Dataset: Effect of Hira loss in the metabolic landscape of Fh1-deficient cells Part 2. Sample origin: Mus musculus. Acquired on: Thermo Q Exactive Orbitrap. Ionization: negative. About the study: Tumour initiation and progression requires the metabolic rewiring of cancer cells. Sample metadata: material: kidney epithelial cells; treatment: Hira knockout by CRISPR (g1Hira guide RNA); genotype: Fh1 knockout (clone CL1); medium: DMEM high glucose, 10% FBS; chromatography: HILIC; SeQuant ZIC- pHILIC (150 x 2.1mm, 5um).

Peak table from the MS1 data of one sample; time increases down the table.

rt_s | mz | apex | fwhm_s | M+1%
12 | 85.030 | 6.3e5 | 17 | -
19 | 87.009 | 3.7e5 | 18 | -
26 | 98.025 | 6.1e5 | 29 | -
30 | 73.030 | 5.2e5 | 15 | -
35 | 85.030 | 6.3e5 | 6 | -
39 | 87.009 | 3.7e5 | 18 | -
52 | 85.030 | 6.2e5 | 15 | -
55 | 73.030 | 5.5e5 | 13 | -
56 | 98.025 | 6.4e5 | 63 | -
61 | 172.958 | 1.2e5 | 64 | -
65 | 85.030 | 6.1e5 | 14 | -
70 | 883.536 | 1.0e6 | 9 | 48
70 | 760.516 | 9.0e5 | 10 | 46
70 | 819.519 | 8.6e5 | 9 | 41
70 | 857.520 | 6.5e5 | 10 | 47
70 | 745.504 | 6.1e5 | 9 | -
70 | 865.505 | 6.0e5 | 7 | 50
70 | 788.550 | 5.6e5 | 10 | 49
70 | 859.535 | 5.2e5 | 10 | 55
70 | 465.305 | 5.1e5 | 9 | 27
70 | 791.488 | 4.4e5 | 7 | 32
70 | 771.520 | 4.1e5 | 7 | -
70 | 861.550 | 4.0e5 | 10 | 44
70 | 722.123 | 4.0e5 | 7 | 50
70 | 810.531 | 3.7e5 | 9 | 34
70 | 817.503 | 3.5e5 | 7 | -
70 | 834.527 | 3.4e5 | 7 | 54
70 | 732.483 | 3.2e5 | 12 | 42
70 | 795.519 | 3.2e5 | 6 | 39
70 | 793.503 | 3.2e5 | 9 | 54
70 | 867.517 | 2.9e5 | 7 | 51
70 | 769.504 | 2.5e5 | 9 | 70
70 | 843.518 | 2.4e5 | 7 | 37
70 | 808.514 | 2.2e5 | 9 | 46
70 | 797.535 | 2.1e5 | 9 | 60
70 | 812.546 | 2.1e5 | 7 | 50
70 | 841.502 | 1.8e5 | 11 | -
70 | 881.520 | 1.7e5 | 7 | 68
70 | 836.544 | 1.7e5 | 7 | -
70 | 845.533 | 1.6e5 | 9 | -
70 | 806.499 | 1.6e5 | 7 | 82
70 | 717.473 | 1.6e5 | 10 | 58
70 | 782.499 | 1.5e5 | 10 | -
70 | 799.550 | 1.3e5 | 5 | -
70 | 767.488 | 9.7e4 | 7 | -
71 | 666.061 | 9.4e5 | 9 | 43
71 | 786.531 | 6.5e5 | 10 | 47
71 | 773.535 | 5.2e5 | 10 | 71
71 | 489.278 | 4.1e5 | 11 | 32
71 | 758.499 | 3.8e5 | 11 | 44
71 | 833.520 | 3.3e5 | 10 | -
71 | 751.549 | 2.6e5 | 15 | -
71 | 743.488 | 2.4e5 | 9 | 59
71 | 718.420 | 1.7e5 | 6 | -
71 | 831.504 | 1.5e5 | 10 | 76
71 | 855.504 | 1.4e5 | 9 | 50
71 | 719.488 | 1.3e5 | 9 | -
72 | 722.515 | 1.1e6 | 16 | 46
72 | 720.498 | 5.3e5 | 16 | 40
72 | 772.529 | 5.1e5 | 15 | -
72 | 736.493 | 3.0e5 | 15 | 50
72 | 698.514 | 1.4e5 | 12 | -
72 | 587.386 | 1.3e5 | 7 | -
74 | 746.514 | 1.0e6 | 16 | -
74 | 868.573 | 1.0e6 | 16 | -
74 | 599.360 | 9.1e5 | 13 | 44
74 | 273.128 | 7.9e5 | 12 | 33
74 | 840.542 | 6.3e5 | 15 | 53
74 | 804.540 | 5.6e5 | 16 | -
74 | 776.546 | 5.5e5 | 19 | 53
74 | 724.529 | 4.9e5 | 16 | 33
74 | 653.407 | 4.8e5 | 10 | 52
74 | 714.510 | 4.2e5 | 16 | 38
74 | 892.573 | 4.0e5 | 11 | 47
74 | 830.593 | 4.0e5 | 18 | 64
74 | 872.604 | 3.9e5 | 15 | 50
74 | 814.525 | 3.2e5 | 14 | 53
74 | 853.581 | 3.1e5 | 11 | -
74 | 671.467 | 2.6e5 | 16 | 55
74 | 742.541 | 2.5e5 | 18 | 45
74 | 313.079 | 2.4e5 | 20 | -
74 | 671.419 | 2.1e5 | 14 | 63
74 | 850.562 | 2.0e5 | 16 | 62
74 | 784.515 | 1.9e5 | 11 | -
74 | 687.413 | 1.9e5 | 10 | 59
74 | 421.227 | 1.9e5 | 15 | -
74 | 669.402 | 1.7e5 | 7 | 46
74 | 465.289 | 1.6e5 | 14 | -
74 | 691.399 | 1.6e5 | 9 | -
74 | 409.312 | 1.4e5 | 10 | -
74 | 824.546 | 1.3e5 | 12 | -
74 | 686.478 | 1.3e5 | 15 | -
74 | 700.529 | 1.2e5 | 10 | -
74 | 814.562 | 1.1e5 | 12 | -
75 | 866.557 | 8.4e5 | 15 | 43
75 | 339.200 | 8.2e5 | 14 | 19
75 | 870.589 | 7.7e5 | 16 | 51
75 | 804.577 | 7.5e5 | 16 | 52
75 | 806.556 | 5.9e5 | 19 | 51
75 | 738.509 | 5.8e5 | 15 | 48
